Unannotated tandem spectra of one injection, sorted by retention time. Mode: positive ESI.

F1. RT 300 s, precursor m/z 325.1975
strong (>30%): 325.195
medium (5-30%): 123.081 163.072 96.074 291.189 127.116 179.104 147.115 221.149 265.254 289.165 85.062 309.153 178.052

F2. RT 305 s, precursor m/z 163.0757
strong (>30%): 105.035 107.083

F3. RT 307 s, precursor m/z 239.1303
strong (>30%): 163.070 105.036 164.072
medium (5-30%): 222.051 165.096 197.025

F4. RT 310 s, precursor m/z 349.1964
strong (>30%): 331.183 347.126 197.023 170.032 206.106 275.132 347.222 201.138 332.222 195.089 329.183 259.110 328.123 347.270

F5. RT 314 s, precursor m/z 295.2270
strong (>30%): 279.224 277.212 105.048 278.215 276.158 113.091 153.086 107.085 167.115 277.168 173.138 206.163 165.092 99.044

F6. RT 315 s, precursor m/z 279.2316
strong (>30%): 119.089 96.045 263.165 109.093 127.109 175.139 244.222 277.212 223.171 258.021 181.126 141.123 250.185 183.128

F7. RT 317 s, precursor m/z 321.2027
strong (>30%): 321.203
medium (5-30%): 175.083 135.078 279.160
weak (<5%): 170.159 178.085 319.200 248.126 232.049 305.241 109.099 139.072 239.112 203.114

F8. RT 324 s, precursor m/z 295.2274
strong (>30%): 293.218 277.211 165.096 277.231 279.234 211.107 279.213 119.088 109.103 257.185 254.125 95.083 179.151 93.073

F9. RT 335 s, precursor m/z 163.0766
strong (>30%): 163.078 105.035
weak (<5%): 119.574 147.782

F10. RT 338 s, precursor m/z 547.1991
strong (>30%): 337.106
medium (5-30%): 338.110 233.081 545.358 337.025
weak (<5%): 339.104 336.981 112.081 213.106 234.090 392.199 297.229

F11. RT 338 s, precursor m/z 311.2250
strong (>30%): 293.217 295.226 125.094
medium (5-30%): 105.070 275.191 293.124 95.090 294.141 189.111 294.213 109.083 109.106 155.100 128.108

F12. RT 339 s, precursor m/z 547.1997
strong (>30%): 337.107
medium (5-30%): 338.110 233.083 337.234 545.336 545.363
weak (<5%): 169.122 208.118 247.081 177.133 304.275 337.196 387.192 379.243

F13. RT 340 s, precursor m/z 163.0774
strong (>30%): 163.076
medium (5-30%): 105.033 108.084 147.033

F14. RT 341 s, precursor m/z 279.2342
strong (>30%): 279.236
medium (5-30%): 212.047 151.144 127.112 215.050 123.078 233.220 167.147 111.099 277.194 219.091 243.225 150.075 233.127

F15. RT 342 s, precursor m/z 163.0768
strong (>30%): 163.080 105.029
medium (5-30%): 104.995

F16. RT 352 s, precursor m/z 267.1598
strong (>30%): 267.158
medium (5-30%): 141.118 205.204 181.114 179.144 110.104 183.140 249.205 232.217 223.206

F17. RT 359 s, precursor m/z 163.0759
strong (>30%): 163.078 105.034
weak (<5%): 105.004

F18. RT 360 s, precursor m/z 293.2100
strong (>30%): 199.145 127.120 247.047 291.180 185.108 209.123 161.134 225.151 261.082 291.282 275.223 237.980 264.214 235.005

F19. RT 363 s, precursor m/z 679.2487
strong (>30%): 365.135 337.100
medium (5-30%): 366.133 338.113 367.142
weak (<5%): 335.226

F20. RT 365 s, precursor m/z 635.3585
strong (>30%): 365.138 337.094
medium (5-30%): 335.227 337.198 336.227 635.354 366.134 370.207 173.107 179.074 227.134 293.127 381.109 340.148

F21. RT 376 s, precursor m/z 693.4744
strong (>30%): 693.476
medium (5-30%): 337.104
weak (<5%): 338.114 337.057 133.086 291.230 691.423 337.211 247.199 164.074 221.140 191.108 393.225 142.913

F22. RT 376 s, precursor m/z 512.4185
strong (>30%): 495.387 133.089 89.059 125.096
medium (5-30%): 233.078 327.206 221.128 223.129 152.159 218.081 247.194 133.058 123.112 100.085

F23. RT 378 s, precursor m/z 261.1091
strong (>30%): 261.113
medium (5-30%): 225.092 221.055
weak (<5%): 173.067 147.110 246.965 179.171 120.112 159.872

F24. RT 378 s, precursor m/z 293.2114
strong (>30%): 291.186 277.210 135.113 248.203 194.032 291.271 255.078 259.211 247.012 231.164 233.066 215.175
medium (5-30%): 231.198

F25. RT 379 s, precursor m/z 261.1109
strong (>30%): 261.111
medium (5-30%): 199.211 123.118 221.099 197.148
weak (<5%): 207.096

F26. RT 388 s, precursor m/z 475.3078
strong (>30%): 473.347 475.307
medium (5-30%): 133.083 117.093 353.205 177.104 99.115 265.165 223.144 243.140 259.048 429.348 371.224 112.122

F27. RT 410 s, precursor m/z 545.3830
strong (>30%): 545.376
medium (5-30%): 337.099
weak (<5%): 543.327 487.354 487.289 488.369 335.196 305.163 504.339 320.878 289.068 215.161 270.227 313.258

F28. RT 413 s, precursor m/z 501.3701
strong (>30%): 501.373
weak (<5%): 117.093 131.075 175.130 499.359 97.103 178.125 328.157 205.200 499.307 235.155 461.291 400.308 499.266

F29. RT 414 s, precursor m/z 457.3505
strong (>30%): 457.350
medium (5-30%): 455.355 229.162 207.170 189.160
weak (<5%): 233.154 230.163 437.348 231.177 119.093 229.112 439.352 208.176 215.142

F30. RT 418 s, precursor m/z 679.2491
strong (>30%): 365.135 337.107 677.469
medium (5-30%): 366.139 338.110
weak (<5%): 337.036

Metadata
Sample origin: Homo sapiens
Mass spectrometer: maXis
Sample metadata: clinical group: deceased; treatment: decomposition of donor body outdoors; extract: 80% methanol; material: skin swab; method: reverse phase C18, positive ESI, maXis II
Project: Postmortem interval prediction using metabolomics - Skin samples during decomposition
